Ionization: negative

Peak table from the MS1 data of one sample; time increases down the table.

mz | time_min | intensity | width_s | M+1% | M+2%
121.030 | 0.11 | 1.7e5 | 6 | - | -
195.906 | 0.11 | 1.5e5 | 20 | - | -
196.904 | 0.11 | 4.2e4 | 22 | - | -
114.934 | 0.14 | 4.3e4 | 14 | - | -
135.030 | 0.34 | 5.2e5 | 12 | - | -
117.020 | 0.34 | 4.1e5 | 14 | - | -
121.030 | 0.34 | 1.8e5 | 5 | - | -
135.030 | 0.45 | 4.8e5 | 6 | - | -
117.020 | 0.45 | 3.8e5 | 9 | - | -
129.020 | 0.45 | 3.2e5 | 22 | - | -
121.030 | 0.47 | 1.8e5 | 16 | - | -
128.036 | 0.47 | 1.5e5 | 22 | 8 | -
166.055 | 0.60 | 4.9e5 | 26 | - | -
135.030 | 0.60 | 4.6e5 | 6 | - | -
117.020 | 0.63 | 4.1e5 | 8 | - | -
117.020 | 0.76 | 3.7e5 | 9 | - | -
166.055 | 0.86 | 5.1e5 | 17 | - | -
135.030 | 0.89 | 4.7e5 | 16 | - | -
121.030 | 0.89 | 1.7e5 | 8 | - | -
166.055 | 0.96 | 5.3e5 | 8 | - | -
135.030 | 1.04 | 4.6e5 | 9 | - | -
121.030 | 1.04 | 1.8e5 | 16 | - | -
166.055 | 1.12 | 5.2e5 | 14 | - | -
166.055 | 1.33 | 5.2e5 | 35 | - | -
254.016 | 1.38 | 4.7e4 | 4 | - | -
865.511 | 1.40 | 1.8e5 | 9 | 55 | -
867.524 | 1.40 | 1.1e5 | 9 | 49 | -
907.541 | 1.40 | 5.0e4 | 8 | - | -
747.523 | 1.43 | 4.1e5 | 11 | 75 | -
786.537 | 1.43 | 3.1e5 | 15 | 48 | -
834.535 | 1.43 | 2.9e5 | 12 | 63 | -
819.525 | 1.43 | 2.5e5 | 11 | 53 | -
836.552 | 1.43 | 2.3e5 | 14 | 50 | -
810.536 | 1.43 | 2.2e5 | 12 | 52 | -
775.557 | 1.43 | 1.7e5 | 14 | 69 | 23
773.541 | 1.43 | 1.6e5 | 11 | 74 | -
838.569 | 1.43 | 1.5e5 | 11 | 50 | 29
863.573 | 1.43 | 1.2e5 | 51 | 57 | -
821.538 | 1.43 | 1.2e5 | 9 | 59 | -
911.572 | 1.43 | 9.6e4 | 12 | 57 | -
463.266 | 1.43 | 8.7e4 | 8 | 68 | -
913.587 | 1.43 | 8.3e4 | 11 | 37 | -
98.398 | 1.43 | 7.9e4 | 9 | - | -
859.542 | 1.43 | 7.7e4 | 17 | 61 | -
745.508 | 1.43 | 7.1e4 | 9 | - | -
909.557 | 1.43 | 6.6e4 | 14 | 53 | -
833.524 | 1.43 | 5.6e4 | 18 | - | -
797.540 | 1.43 | 5.6e4 | 9 | 43 | -
465.306 | 1.43 | 5.5e4 | 8 | 27 | -
808.519 | 1.43 | 4.6e4 | 12 | 45 | -
832.519 | 1.43 | 4.2e4 | 8 | - | -
883.542 | 1.45 | 5.6e5 | 12 | 50 | -
484.307 | 1.45 | 3.6e5 | 12 | 26 | 5
760.521 | 1.45 | 2.7e5 | 18 | 47 | -
861.559 | 1.45 | 2.2e5 | 17 | 54 | -
812.552 | 1.45 | 1.5e5 | 17 | 48 | -
857.527 | 1.45 | 1.3e5 | 12 | 57 | -
534.303 | 1.45 | 1.3e5 | 11 | 28 | -
746.517 | 1.45 | 9.9e4 | 27 | - | -
393.770 | 1.45 | 6.5e4 | 11 | 42 | -
758.506 | 1.45 | 5.3e4 | 21 | - | -
626.275 | 1.47 | 2.7e5 | 11 | 28 | 4
456.275 | 1.47 | 6.5e4 | 11 | 31 | -
750.552 | 1.48 | 4.0e5 | 60 | 49 | 22
764.530 | 1.48 | 4.0e5 | 33 | 47 | -
722.518 | 1.48 | 3.8e5 | 42 | 45 | 20
742.544 | 1.48 | 2.7e5 | 59 | 49 | -
312.291 | 1.48 | 2.1e5 | 13 | - | -
945.364 | 1.48 | 1.4e5 | 14 | 69 | 26
328.287 | 1.48 | 1.1e5 | 9 | - | -
697.297 | 1.48 | 9.4e4 | 12 | 46 | 7
740.528 | 1.48 | 7.9e4 | 38 | - | -
421.228 | 1.48 | 6.9e4 | 12 | 24 | -
668.285 | 1.48 | 6.3e4 | 9 | 31 | -
473.284 | 1.48 | 6.3e4 | 15 | 32 | -
72.703 | 1.48 | 5.7e4 | 9 | - | -
162.983 | 1.48 | 4.5e4 | 15 | - | -
284.260 | 1.50 | 8.6e4 | 13 | 23 | -
856.616 | 1.50 | 1.5e5 | 54 | - | -
434.310 | 1.50 | 1.4e5 | 10 | - | -
738.514 | 1.50 | 1.1e5 | 27 | 52 | -
282.281 | 1.50 | 1.0e5 | 11 | 18 | -
673.487 | 1.50 | 7.5e4 | 47 | - | -
536.506 | 1.50 | 6.6e4 | 17 | 46 | -
918.592 | 1.50 | 5.7e4 | 21 | - | -
762.518 | 1.50 | 5.6e4 | 23 | 59 | -
833.580 | 1.50 | 4.6e4 | 42 | - | -
920.607 | 1.50 | 4.2e4 | 21 | - | -
858.632 | 1.50 | 4.2e4 | 45 | - | -
311.169 | 1.53 | 2.5e5 | 15 | 19 | -
892.578 | 1.53 | 2.2e5 | 24 | 52 | -
866.563 | 1.53 | 1.9e5 | 27 | 51 | -
894.594 | 1.53 | 1.8e5 | 29 | 56 | -
896.609 | 1.53 | 1.4e5 | 41 | 43 | -
339.201 | 1.53 | 1.3e5 | 16 | - | -
265.149 | 1.53 | 1.2e5 | 14 | 9 | -
298.944 | 1.53 | 1.1e5 | 6 | - | -
806.561 | 1.53 | 1.1e5 | 50 | - | -
816.546 | 1.53 | 1.1e5 | 33 | - | -
807.601 | 1.53 | 9.4e4 | 60 | - | -
253.218 | 1.53 | 9.1e4 | 22 | 18 | 24
850.617 | 1.53 | 7.1e4 | 62 | - | -
94.069 | 1.53 | 6.9e4 | 24 | - | -
891.565 | 1.53 | 5.6e4 | 29 | - | -
852.585 | 1.53 | 5.4e4 | 33 | 42 | -
914.558 | 1.53 | 5.3e4 | 20 | - | -
313.295 | 1.53 | 4.9e4 | 12 | - | -
281.249 | 1.55 | 3.7e5 | 21 | 24 | 8
325.185 | 1.55 | 3.2e5 | 15 | 19 | -
388.157 | 1.55 | 1.2e5 | 17 | 28 | -
297.154 | 1.55 | 7.4e4 | 15 | - | -
279.234 | 1.55 | 4.8e4 | 18 | - | -
844.579 | 1.55 | 4.6e5 | 35 | 42 | -
447.135 | 1.55 | 2.1e5 | 15 | 17 | -
369.981 | 1.55 | 2.1e5 | 12 | 9 | 4
804.583 | 1.55 | 1.1e5 | 51 | 49 | -
829.585 | 1.55 | 1.0e5 | 39 | - | -
874.624 | 1.55 | 9.9e4 | 60 | 48 | -
840.548 | 1.55 | 9.8e4 | 27 | - | -
91.178 | 1.55 | 9.3e4 | 42 | - | -
830.596 | 1.55 | 9.1e4 | 47 | 44 | -
916.575 | 1.55 | 7.3e4 | 21 | - | -
826.566 | 1.55 | 7.3e4 | 35 | 51 | -
269.249 | 1.55 | 5.8e4 | 20 | - | -
313.079 | 1.55 | 5.5e4 | 15 | 9 | -
715.517 | 1.55 | 4.3e4 | 33 | - | -
741.532 | 1.55 | 4.3e4 | 26 | - | -
241.218 | 1.57 | 7.8e4 | 41 | - | -
790.530 | 1.58 | 1.7e5 | 21 | 51 | -
854.600 | 1.58 | 1.3e5 | 39 | 53 | -
699.502 | 1.58 | 1.0e5 | 38 | 55 | -
832.613 | 1.58 | 7.2e4 | 60 | 45 | -
671.468 | 1.58 | 6.7e4 | 29 | 58 | -
898.624 | 1.58 | 6.1e4 | 45 | - | -
645.454 | 1.60 | 4.6e4 | 24 | - | -
842.564 | 1.60 | 4.9e5 | 38 | 51 | -
778.567 | 1.60 | 2.1e5 | 44 | 49 | -
806.598 | 1.60 | 1.8e5 | 59 | - | -
890.561 | 1.60 | 1.1e5 | 18 | - | -
698.563 | 1.60 | 9.0e4 | 38 | 45 | -
857.619 | 1.60 | 8.5e4 | 48 | - | -
714.513 | 1.60 | 8.4e4 | 44 | - | -
761.554 | 1.60 | 8.3e4 | 35 | - | -
861.620 | 1.60 | 5.0e4 | 48 | - | -
807.565 | 1.60 | 5.0e4 | 45 | - | -
730.543 | 1.60 | 4.7e4 | 17 | - | -
227.202 | 1.62 | 2.1e5 | 43 | - | -
223.029 | 1.62 | 6.1e4 | 16 | - | -
763.568 | 1.63 | 4.4e5 | 50 | - | -
849.614 | 1.63 | 2.7e5 | 68 | - | -
828.582 | 1.63 | 1.8e5 | 33 | - | -
239.060 | 1.63 | 1.2e5 | 21 | - | -
832.577 | 1.63 | 8.3e4 | 44 | - | -
248.081 | 1.63 | 7.6e4 | 14 | 22 | -
834.591 | 1.63 | 6.8e4 | 47 | - | -
88.063 | 1.63 | 5.7e4 | 24 | - | -
765.576 | 1.63 | 5.4e4 | 41 | - | -
817.549 | 1.63 | 5.1e4 | 32 | - | -
336.328 | 1.63 | 4.3e4 | 15 | 15 | -
841.551 | 1.65 | 4.5e4 | 33 | - | -
762.555 | 1.65 | 4.2e4 | 35 | - | -
269.140 | 1.67 | 1.9e5 | 15 | 17 | -
528.274 | 1.67 | 5.9e4 | 21 | - | -
616.475 | 1.68 | 5.1e4 | 43 | - | -
860.616 | 1.70 | 9.7e4 | 54 | - | -
764.571 | 1.73 | 1.8e5 | 53 | - | -
480.311 | 1.73 | 6.0e4 | 20 | - | -
584.359 | 1.75 | 1.5e5 | 34 | - | -
582.344 | 1.75 | 5.8e4 | 34 | 36 | -
556.328 | 1.78 | 1.1e5 | 32 | - | -
585.363 | 1.78 | 5.7e4 | 18 | 24 | -
717.532 | 1.88 | 5.0e4 | 59 | - | -
790.557 | 1.96 | 5.3e4 | 20 | - | -
294.180 | 1.96 | 5.3e4 | 57 | - | -
716.529 | 1.98 | 9.8e4 | 75 | - | -
700.534 | 1.98 | 4.7e4 | 59 | - | -
464.110 | 2.01 | 8.7e4 | 27 | - | -
185.155 | 2.01 | 8.2e4 | 54 | - | -
123.902 | 2.01 | 6.0e4 | 63 | - | -
498.290 | 2.03 | 5.1e4 | 21 | 37 | -
744.559 | 2.03 | 1.9e5 | 84 | - | -
205.160 | 2.03 | 1.6e5 | 54 | 17 | -
158.127 | 2.03 | 1.1e5 | 47 | - | -
171.140 | 2.06 | 4.8e5 | 48 | 13 | -
193.053 | 2.06 | 1.5e5 | 39 | - | -
194.045 | 2.06 | 6.9e4 | 39 | - | -
834.627 | 2.11 | 5.2e4 | 68 | - | -
130.931 | 2.13 | 6.4e4 | 72 | - | -
790.556 | 2.13 | 4.4e4 | 17 | - | -
448.308 | 2.13 | 4.2e4 | 21 | 30 | -
465.107 | 2.15 | 3.0e5 | 25 | 21 | 5
289.102 | 2.16 | 3.2e5 | 39 | 19 | 5
165.041 | 2.16 | 1.8e5 | 54 | - | -
437.112 | 2.16 | 4.5e4 | 25 | 26 | -
177.093 | 2.16 | 4.2e4 | 44 | - | -
745.563 | 2.21 | 8.2e4 | 86 | - | -
480.105 | 2.25 | 1.9e5 | 20 | - | -
277.010 | 2.25 | 5.0e4 | 21 | - | -
166.055 | 2.26 | 3.9e5 | 24 | - | -
873.678 | 2.26 | 4.3e4 | 66 | - | -
